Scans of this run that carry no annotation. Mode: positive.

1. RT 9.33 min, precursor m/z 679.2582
184.0750 | 3%
337.1076 | 45%
338.1121 | 12%
365.1390 | 100%
366.1415 | 19%
367.1454 | 2%
677.4661 | 3%

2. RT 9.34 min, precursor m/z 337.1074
69.0726 | 3%
97.1032 | 2%
254.2792 | 2%
335.1856 | 9%
337.1071 | 100%

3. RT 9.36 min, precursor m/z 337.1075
93.0718 | 5%
122.1039 | 3%
284.2957 | 5%
335.1826 | 6%
337.1072 | 100%

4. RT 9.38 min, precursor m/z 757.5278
87.0462 | 1%
99.0812 | 1%
115.0765 | 1%
117.0922 | 4%
157.1046 | 2%
175.1339 | 3%
184.0748 | 1%
186.1255 | 3%
215.1470 | 1%
233.1744 | 2%
244.1685 | 1%
255.1613 | 1%
273.1891 | 1%
291.2193 | 1%
313.2012 | 1%
331.2104 | 1%
389.2542 | 3%
390.2592 | 1%
429.2887 | 1%
445.2404 | 1%
447.2940 | 3%
448.2971 | 1%
505.3375 | 3%
506.3436 | 1%
561.3650 | 1%
563.3823 | 3%
564.3831 | 1%
621.4279 | 2%
622.4238 | 1%
679.4636 | 2%
680.4730 | 1%
737.5093 | 2%
738.5192 | 1%
754.5696 | 1%
755.5705 | 4%
757.5281 | 100%

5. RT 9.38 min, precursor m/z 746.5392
81.0335 | 11%
87.0455 | 16%
99.0825 | 27%
108.0876 | 17%
115.0765 | 17%
117.0916 | 89%
157.1037 | 32%
157.1240 | 34%
175.1340 | 99%
186.1243 | 41%
233.1764 | 54%
291.2188 | 13%
313.2010 | 25%
331.2108 | 37%
371.2440 | 19%
387.2358 | 10%
389.2529 | 67%
390.2579 | 15%
445.2802 | 13%
447.2968 | 100%
448.3000 | 23%
487.3290 | 11%
503.3190 | 12%
505.3387 | 72%
506.3421 | 34%
563.3842 | 57%
564.3859 | 22%
621.4251 | 51%
622.4285 | 24%
679.4640 | 50%
680.4703 | 20%
737.5109 | 37%
738.5063 | 11%
743.5337 | 12%
744.5173 | 12%
744.8477 | 13%

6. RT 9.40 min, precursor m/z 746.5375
81.0321 | 11%
87.0447 | 13%
99.0812 | 30%
108.0868 | 15%
115.0765 | 37%
117.0920 | 100%
157.1052 | 35%
157.1227 | 28%
175.1341 | 76%
186.1245 | 33%
215.1458 | 10%
233.1761 | 43%
291.2193 | 11%
313.2017 | 24%
331.2130 | 38%
371.2394 | 13%
389.2555 | 82%
390.2565 | 12%
429.2851 | 11%
445.2826 | 12%
447.2970 | 83%
448.3001 | 21%
487.3288 | 10%
503.3213 | 13%
505.3389 | 73%
506.3448 | 26%
561.3681 | 11%
563.3819 | 69%
564.3857 | 20%
619.4067 | 10%
621.4250 | 57%
622.4297 | 13%
679.4667 | 53%
680.4733 | 17%
737.5110 | 32%
738.5112 | 15%

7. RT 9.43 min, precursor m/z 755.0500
81.0345 | 12%
99.0821 | 23%
115.0761 | 27%
117.0921 | 89%
157.1047 | 70%
175.1330 | 62%
186.1259 | 60%
215.1441 | 18%
233.1761 | 52%
244.1684 | 20%
255.1588 | 12%
313.2022 | 23%
331.2133 | 43%
371.2443 | 19%
387.2366 | 12%
389.2547 | 100%
390.2572 | 20%
429.2805 | 12%
445.2731 | 15%
447.2968 | 96%
448.2984 | 23%
503.3229 | 14%
505.3376 | 95%
506.3401 | 22%
561.3680 | 15%
563.3843 | 91%
564.3839 | 28%
621.4260 | 75%
622.4259 | 21%
679.4672 | 67%
680.4715 | 22%
735.4919 | 15%
737.5074 | 42%
738.5050 | 21%
751.5216 | 21%
753.5452 | 23%

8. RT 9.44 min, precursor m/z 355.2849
354.3758 | 4%
354.4129 | 22%
355.2850 | 100%

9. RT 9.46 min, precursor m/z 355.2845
353.1889 | 5%
353.2637 | 5%
355.2859 | 100%

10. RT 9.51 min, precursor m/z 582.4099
173.1535 | 2%
579.3627 | 1%
579.4594 | 1%
580.3480 | 1%
580.4174 | 2%
582.4105 | 100%

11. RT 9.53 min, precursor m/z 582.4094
115.1121 | 2%
173.1553 | 1%
558.0168 | 1%
579.4397 | 2%
580.4028 | 2%
580.9066 | 1%
582.4100 | 100%

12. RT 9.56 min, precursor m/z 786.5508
99.0810 | 1%
115.0774 | 1%
117.0920 | 4%
137.1083 | 1%
157.1025 | 1%
157.1239 | 1%
175.1329 | 3%
184.0731 | 1%
186.1249 | 3%
197.1133 | 1%
206.1421 | 1%
215.1467 | 1%
233.1766 | 2%
244.1667 | 1%
291.2128 | 1%
313.2019 | 1%
331.2126 | 1%
337.1008 | 1%
389.2541 | 3%
445.2356 | 2%
447.2971 | 4%
448.3020 | 1%
505.3415 | 4%
506.3438 | 1%
561.3585 | 1%
563.3803 | 3%
564.3864 | 1%
619.4094 | 1%
621.4259 | 4%
622.4282 | 1%
679.4657 | 2%
680.4659 | 1%
737.5063 | 1%
783.6071 | 2%
784.6072 | 1%
786.5485 | 100%

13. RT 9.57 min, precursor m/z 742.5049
81.0322 | 2%
87.0459 | 5%
115.0765 | 3%
117.0929 | 5%
157.1049 | 2%
157.1222 | 3%
175.1369 | 4%
200.1232 | 2%
206.1410 | 1%
244.1766 | 1%
260.2389 | 2%
337.1075 | 4%
387.2342 | 2%
389.2549 | 4%
445.2773 | 2%
447.2968 | 3%
448.2971 | 2%
467.3080 | 2%
475.2948 | 3%
505.3354 | 5%
554.3755 | 2%
563.3806 | 3%
621.4236 | 6%
622.4255 | 2%
679.4625 | 3%
680.4698 | 2%
719.5034 | 3%
720.0054 | 3%
720.4984 | 2%
737.5107 | 4%
739.4912 | 2%
739.5675 | 10%
740.0242 | 2%
740.5802 | 5%
742.5034 | 100%

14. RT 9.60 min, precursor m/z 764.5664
59.0528 | 7%
79.0678 | 12%
81.0713 | 6%
87.0463 | 27%
99.0814 | 25%
101.0610 | 5%
101.0975 | 8%
108.0871 | 66%
115.0759 | 38%
116.0793 | 4%
117.0919 | 100%
118.0953 | 5%
133.0871 | 4%
137.1083 | 32%
157.1231 | 38%
158.1258 | 6%
159.1417 | 8%
166.1304 | 20%
173.1168 | 7%
175.1340 | 75%
176.1372 | 7%
195.1493 | 6%
215.1650 | 5%
231.1592 | 5%
233.1764 | 32%
234.1787 | 9%
251.1828 | 6%
289.2017 | 4%
291.2182 | 15%
309.2275 | 12%
349.2627 | 6%
367.2730 | 10%
425.3110 | 10%
761.5233 | 4%
761.5765 | 7%
762.5524 | 8%

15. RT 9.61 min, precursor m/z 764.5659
59.0527 | 6%
79.0671 | 4%
87.0455 | 45%
88.0481 | 4%
97.0661 | 8%
99.0823 | 39%
100.0844 | 4%
101.0968 | 6%
108.0869 | 85%
115.0762 | 51%
117.0921 | 100%
118.0964 | 9%
133.0868 | 7%
137.1080 | 38%
157.1228 | 55%
158.1282 | 6%
159.1391 | 12%
166.1290 | 28%
173.1155 | 5%
175.1336 | 91%
176.1368 | 11%
195.1516 | 9%
204.1541 | 7%
215.1668 | 8%
233.1750 | 48%
234.1730 | 4%
291.2168 | 15%
309.2278 | 5%
337.1094 | 4%
349.2577 | 4%
367.2735 | 9%
425.3114 | 11%
426.3159 | 4%
483.3572 | 7%
761.5183 | 4%
761.5685 | 3%

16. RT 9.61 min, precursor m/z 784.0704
87.0462 | 13%
99.0815 | 22%
108.0871 | 13%
115.0762 | 27%
117.0916 | 92%
137.1077 | 12%
157.1040 | 59%
157.1233 | 50%
175.1338 | 84%
186.1240 | 60%
215.1464 | 31%
233.1763 | 59%
244.1663 | 24%
273.1913 | 15%
291.2177 | 21%
313.2028 | 27%
331.2125 | 30%
371.2406 | 16%
387.2368 | 13%
389.2537 | 84%
390.2538 | 21%
445.2766 | 17%
447.2980 | 100%
448.2988 | 24%
505.3397 | 81%
506.3416 | 25%
563.3826 | 96%
564.3893 | 26%
621.4248 | 73%
622.4289 | 30%
679.4663 | 71%
680.4695 | 30%
725.8475 | 15%
737.5085 | 54%
738.5159 | 29%
781.5830 | 13%

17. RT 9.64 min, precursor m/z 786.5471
87.0458 | 1%
99.0820 | 1%
115.0770 | 1%
117.0919 | 4%
157.1045 | 2%
157.1228 | 1%
175.1328 | 2%
186.1250 | 2%
215.1468 | 1%
233.1773 | 1%
244.1679 | 1%
313.2000 | 1%
331.2113 | 1%
371.2435 | 1%
389.2539 | 3%
390.2547 | 1%
429.2819 | 1%
445.2350 | 1%
445.2782 | 1%
447.2966 | 4%
448.2997 | 1%
503.3217 | 1%
505.3379 | 4%
506.3430 | 1%
561.3690 | 1%
563.3805 | 3%
564.3851 | 1%
621.4230 | 3%
622.4244 | 1%
677.4473 | 1%
679.4665 | 3%
680.4653 | 1%
737.5103 | 2%
738.5072 | 1%
783.6095 | 1%
786.5479 | 100%

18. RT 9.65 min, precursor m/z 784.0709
87.0458 | 16%
99.0808 | 24%
108.0870 | 12%
115.0762 | 37%
117.0921 | 78%
157.1052 | 42%
166.1277 | 11%
175.1340 | 70%
186.1248 | 63%
215.1461 | 22%
233.1753 | 62%
244.1669 | 16%
273.1842 | 11%
291.2171 | 10%
313.2022 | 24%
331.2100 | 29%
371.2423 | 18%
387.2361 | 10%
389.2545 | 65%
445.2797 | 18%
447.2939 | 100%
448.2990 | 24%
503.3190 | 19%
505.3384 | 74%
506.3394 | 20%
561.3663 | 19%
563.3790 | 69%
564.3809 | 30%
619.4010 | 9%
621.4250 | 70%
622.4283 | 26%
679.4639 | 58%
680.4687 | 22%
735.4894 | 12%
737.5062 | 42%
738.5081 | 18%

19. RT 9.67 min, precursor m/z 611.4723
149.1321 | 3%
177.1626 | 3%
205.1938 | 2%
217.1620 | 3%
285.2207 | 3%
327.2719 | 3%
405.3539 | 4%
423.3654 | 100%
424.3692 | 29%
425.3753 | 5%

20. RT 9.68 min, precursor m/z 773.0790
81.0326 | 15%
87.0460 | 19%
99.0822 | 28%
108.0871 | 18%
115.0760 | 68%
117.0918 | 100%
157.1051 | 33%
157.1233 | 61%
175.1331 | 70%
185.1162 | 17%
186.1254 | 37%
215.1606 | 14%
233.1767 | 55%
313.1999 | 26%
331.2124 | 32%
387.2392 | 37%
389.2545 | 78%
390.2585 | 15%
445.2820 | 36%
447.2953 | 94%
448.2993 | 25%
503.3264 | 31%
505.3403 | 95%
506.3441 | 18%
561.3640 | 22%
563.3829 | 68%
564.3868 | 24%
619.4090 | 19%
621.4230 | 71%
622.4276 | 26%
677.4496 | 18%
679.4664 | 59%
680.4781 | 20%
737.5093 | 40%
738.5176 | 14%
771.5269 | 84%

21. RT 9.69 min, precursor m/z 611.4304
107.0881 | 1%
109.1012 | 1%
137.1336 | 1%
173.1555 | 3%
217.1593 | 2%
285.2218 | 2%
337.1074 | 1%
405.3507 | 2%
406.3479 | 1%
423.3652 | 60%
424.3683 | 17%
425.3748 | 3%
609.3533 | 2%
609.4684 | 3%
611.4301 | 100%

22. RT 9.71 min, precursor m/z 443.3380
233.0781 | 2%
259.0343 | 4%
315.0928 | 5%
389.1734 | 5%
441.3194 | 7%
443.3370 | 100%

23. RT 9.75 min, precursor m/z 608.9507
115.1124 | 71%
173.1548 | 100%
185.1366 | 23%
267.1588 | 37%
337.1097 | 27%
365.1352 | 29%
423.3698 | 35%
607.4420 | 30%

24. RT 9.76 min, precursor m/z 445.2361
179.0698 | 6%
259.0352 | 4%
315.1001 | 4%
316.1013 | 3%
389.1732 | 7%
390.1796 | 4%
442.3181 | 3%
443.1956 | 3%
443.3375 | 100%
445.2334 | 15%

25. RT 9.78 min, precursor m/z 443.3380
121.1019 | 4%
179.0650 | 3%
259.0348 | 6%
315.0964 | 7%
333.1111 | 4%
389.1744 | 6%
441.3173 | 10%
443.3380 | 100%

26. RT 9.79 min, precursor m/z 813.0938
81.0318 | 14%
99.0815 | 30%
115.0769 | 23%
117.0920 | 87%
157.1030 | 56%
157.1222 | 43%
175.1338 | 82%
186.1242 | 60%
215.1457 | 47%
233.1754 | 60%
244.1646 | 18%
273.1813 | 16%
291.2181 | 16%
313.1993 | 18%
331.2109 | 31%
337.1056 | 18%
371.2444 | 17%
389.2547 | 82%
390.2549 | 18%
445.2824 | 16%
447.2955 | 92%
448.2951 | 24%
503.3254 | 20%
505.3391 | 100%
506.3431 | 28%
563.3798 | 86%
564.3882 | 33%
621.4222 | 99%
622.4219 | 32%
679.4627 | 67%
680.4646 | 22%
737.5056 | 65%
738.5106 | 21%
795.5487 | 37%
796.5510 | 20%
813.0909 | 14%

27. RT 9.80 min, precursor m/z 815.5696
99.0817 | 1%
115.0763 | 1%
117.0922 | 4%
157.1060 | 2%
157.1224 | 2%
175.1342 | 2%
186.1246 | 2%
215.1459 | 1%
233.1751 | 2%
244.1663 | 1%
255.1555 | 1%
313.1996 | 1%
331.2121 | 1%
337.1069 | 1%
371.2426 | 1%
389.2517 | 4%
429.2841 | 1%
445.2813 | 1%
447.2979 | 5%
448.2990 | 1%
503.3246 | 1%
505.3377 | 4%
506.3435 | 1%
561.3628 | 1%
563.3823 | 4%
564.3790 | 1%
619.4068 | 1%
621.4224 | 4%
622.4294 | 1%
679.4650 | 3%
680.4703 | 2%
737.5092 | 2%
738.5093 | 1%
795.5484 | 3%
796.5521 | 1%
815.5689 | 100%

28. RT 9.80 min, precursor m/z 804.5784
81.0329 | 16%
87.0457 | 13%
99.0812 | 27%
108.0857 | 24%
115.0756 | 35%
117.0917 | 100%
157.1049 | 39%
157.1228 | 43%
175.1340 | 79%
186.1246 | 45%
215.1456 | 14%
233.1754 | 46%
291.2185 | 13%
313.1980 | 27%
331.2098 | 26%
371.2439 | 13%
389.2537 | 75%
390.2538 | 15%
447.2965 | 84%
448.3001 | 17%
503.3232 | 19%
505.3375 | 67%
506.3411 | 29%
561.3655 | 17%
563.3806 | 71%
564.3812 | 22%
619.4060 | 14%
621.4248 | 61%
622.4288 | 24%
679.4644 | 45%
680.4754 | 18%
737.5073 | 50%
738.5105 | 21%
795.5489 | 30%
796.5560 | 14%
802.8913 | 17%

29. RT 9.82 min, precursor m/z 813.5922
81.0326 | 12%
99.0811 | 36%
115.0763 | 21%
117.0922 | 70%
157.1045 | 44%
157.1208 | 34%
175.1339 | 54%
186.1237 | 56%
215.1459 | 25%
233.1743 | 34%
244.1669 | 15%
273.1902 | 11%
313.2017 | 19%
331.2096 | 21%
337.1056 | 12%
371.2434 | 16%
387.2407 | 13%
389.2534 | 54%
390.2559 | 17%
445.2804 | 14%
447.2968 | 100%
448.2991 | 17%
505.3374 | 81%
506.3430 | 23%
561.3696 | 18%
563.3820 | 78%
564.3885 | 23%
619.4034 | 15%
621.4241 | 67%
622.4238 | 18%
679.4651 | 56%
680.4667 | 20%
737.5095 | 46%
738.5129 | 20%
795.5504 | 38%
796.5483 | 14%

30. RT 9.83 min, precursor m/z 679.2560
337.1071 | 42%
338.1111 | 7%
339.1177 | 2%
365.1376 | 100%
366.1402 | 20%
367.1411 | 3%

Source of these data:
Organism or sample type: Homo sapiens
MS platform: maXis
Preparation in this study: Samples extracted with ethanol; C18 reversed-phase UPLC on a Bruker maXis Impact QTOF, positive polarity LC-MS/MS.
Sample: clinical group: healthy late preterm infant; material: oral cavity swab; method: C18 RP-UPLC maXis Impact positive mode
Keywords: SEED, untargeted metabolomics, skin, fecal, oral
